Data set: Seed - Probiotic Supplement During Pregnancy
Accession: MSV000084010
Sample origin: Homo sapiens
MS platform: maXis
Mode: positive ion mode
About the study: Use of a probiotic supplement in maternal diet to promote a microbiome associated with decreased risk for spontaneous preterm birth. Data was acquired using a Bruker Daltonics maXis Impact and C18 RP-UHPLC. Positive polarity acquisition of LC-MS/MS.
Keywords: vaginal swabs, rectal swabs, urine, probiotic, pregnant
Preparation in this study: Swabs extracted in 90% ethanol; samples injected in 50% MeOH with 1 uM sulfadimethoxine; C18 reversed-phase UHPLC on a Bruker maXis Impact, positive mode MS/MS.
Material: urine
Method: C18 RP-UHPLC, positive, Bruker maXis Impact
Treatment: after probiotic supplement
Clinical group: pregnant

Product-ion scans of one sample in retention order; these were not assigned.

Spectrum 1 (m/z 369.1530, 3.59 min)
>60%:
369.1514 193.1211
5-25%:
217.0330 199.0228 194.1241 181.0102

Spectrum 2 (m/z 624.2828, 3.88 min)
>60%:
622.0285
5-25%:
540.0060

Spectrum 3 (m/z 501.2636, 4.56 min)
>60%:
162.1133
25-60%:
329.1732
5-25%:
465.1895 191.1088 163.1154 151.0767 103.0392
<5%:
289.1826 144.1052

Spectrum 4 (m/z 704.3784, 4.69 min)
>60%:
644.0096
5-25%:
645.0121 592.3181 591.3188 343.1650

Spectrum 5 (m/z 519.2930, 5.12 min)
>60%:
519.2919 199.0217
25-60%:
217.0336
5-25%:
285.2587 200.0272 163.0011
<5%:
181.0081 157.0109 149.1343

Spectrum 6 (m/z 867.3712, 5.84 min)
>60%:
453.1670
5-25%:
455.1692 454.1707

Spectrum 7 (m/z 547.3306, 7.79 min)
>60%:
375.1726
25-60%:
509.2814 431.2342 319.1102
5-25%:
510.2800 488.2997 487.2948 432.2420 393.1818 376.1788

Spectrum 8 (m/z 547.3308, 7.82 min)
>60%:
375.1726
25-60%:
509.2813 431.2357 319.1111
5-25%:
488.2962 487.2977 432.2340 376.1794 320.1112
<5%:
263.0447

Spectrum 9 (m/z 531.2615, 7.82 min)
>60%:
531.2624
5-25%:
375.1727 278.2455
<5%:
319.1135

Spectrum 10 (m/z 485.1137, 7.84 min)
>60%:
375.1735 319.1097
25-60%:
485.1140 263.0492
5-25%:
431.2337 376.1757 320.1160 264.0506

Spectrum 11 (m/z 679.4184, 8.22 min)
>60%:
679.4177
5-25%:
677.4044

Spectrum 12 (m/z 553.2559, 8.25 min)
>60%:
553.2549
25-60%:
550.6276
5-25%:
551.6337 419.1802
<5%:
175.0376

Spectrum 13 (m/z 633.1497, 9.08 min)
>60%:
633.1504
<5%:
358.0695 357.0691 356.0672 355.0721 301.0572 299.0684 282.0490 267.0027 223.0630

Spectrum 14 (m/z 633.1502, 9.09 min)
>60%:
633.1491
<5%:
373.1063 357.0685 356.0684 355.0680 287.0133 285.0151 223.0620

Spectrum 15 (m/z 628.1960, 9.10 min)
>60%:
355.0692
25-60%:
299.0649 285.0113 225.0429 223.0637
5-25%:
359.0303 357.0651 356.0713 281.0532 267.0024

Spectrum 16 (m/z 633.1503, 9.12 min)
>60%:
633.1497
<5%:
357.0669 355.0678 223.0629

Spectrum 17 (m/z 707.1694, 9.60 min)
>60%:
707.1686
<5%:
373.0993 360.0257 357.0658 356.0726 355.0714 301.0604 281.0521 223.0616 149.0459

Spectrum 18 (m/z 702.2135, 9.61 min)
>60%:
355.0705
25-60%:
429.0891 371.0953 359.0285 356.0737 341.0168 299.0622 281.0543 223.0642
5-25%:
285.0087

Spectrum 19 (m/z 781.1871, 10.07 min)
>60%:
781.1869
5-25%:
357.0693
<5%:
373.0982 360.0298 356.0735 355.0724 301.0616 299.0634 223.0627 73.0485

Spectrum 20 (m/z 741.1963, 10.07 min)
>60%:
359.0281 299.0620 281.0518
25-60%:
415.0383 355.0691 341.0182 300.0622 239.0954 149.0453 147.0663

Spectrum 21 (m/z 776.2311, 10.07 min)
>60%:
355.0699
25-60%:
371.0999 359.0283 356.0707 299.0630 223.0644
5-25%:
429.0890 357.0688 285.0107 281.0522

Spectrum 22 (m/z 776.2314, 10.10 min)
>60%:
355.0721
25-60%:
429.0882 371.0973 359.0285 357.0707 341.0200 299.0634 281.0498 223.0647
5-25%:
285.0102

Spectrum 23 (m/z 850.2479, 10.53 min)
>60%:
355.0704
25-60%:
429.0887 371.1010 359.0298 356.0716 299.0627
5-25%:
357.0692 285.0114 281.0512 223.0648

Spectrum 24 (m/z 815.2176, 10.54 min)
>60%:
355.0700
25-60%:
356.0699 299.0613 281.0503 221.0847
5-25%:
359.0308 357.0680 285.0087 239.0965 149.0460

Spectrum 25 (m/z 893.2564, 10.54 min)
>60%:
355.0702
25-60%:
356.0709 299.0621
5-25%:
445.1196 429.0897 371.1021 359.0300 357.0695 281.0517 223.0637

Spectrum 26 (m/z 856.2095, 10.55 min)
>60%:
856.2031
25-60%:
357.0702 356.0712 355.0692
5-25%:
431.0886 373.0995 371.1033 358.0692 301.0596 299.0655

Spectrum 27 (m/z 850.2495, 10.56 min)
>60%:
355.0707
25-60%:
371.1021 359.0285 356.0711 299.0633
5-25%:
429.0894 357.0681 285.0099 281.0521 223.0638

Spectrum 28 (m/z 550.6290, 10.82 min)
>60%:
550.6280
5-25%:
115.9638

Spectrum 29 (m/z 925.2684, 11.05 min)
>60%:
355.0702
25-60%:
429.0894 371.1013 359.0277 356.0712 299.0628
5-25%:
357.0682 341.0186 285.0105 223.0641

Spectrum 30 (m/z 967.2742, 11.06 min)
>60%:
355.0711
25-60%:
429.0894 371.0995 359.0278 356.0723 299.0621
5-25%:
430.0903 357.0690 341.0201 281.0526

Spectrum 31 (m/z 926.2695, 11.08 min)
>60%:
355.0717
25-60%:
429.0889 371.0994 359.0288 356.0704 299.0641
5-25%:
430.0885 357.0715 341.0187 223.0642

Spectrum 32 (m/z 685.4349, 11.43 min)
>60%:
685.4362
<5%:
129.9882

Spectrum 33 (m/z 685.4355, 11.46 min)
>60%:
685.4358
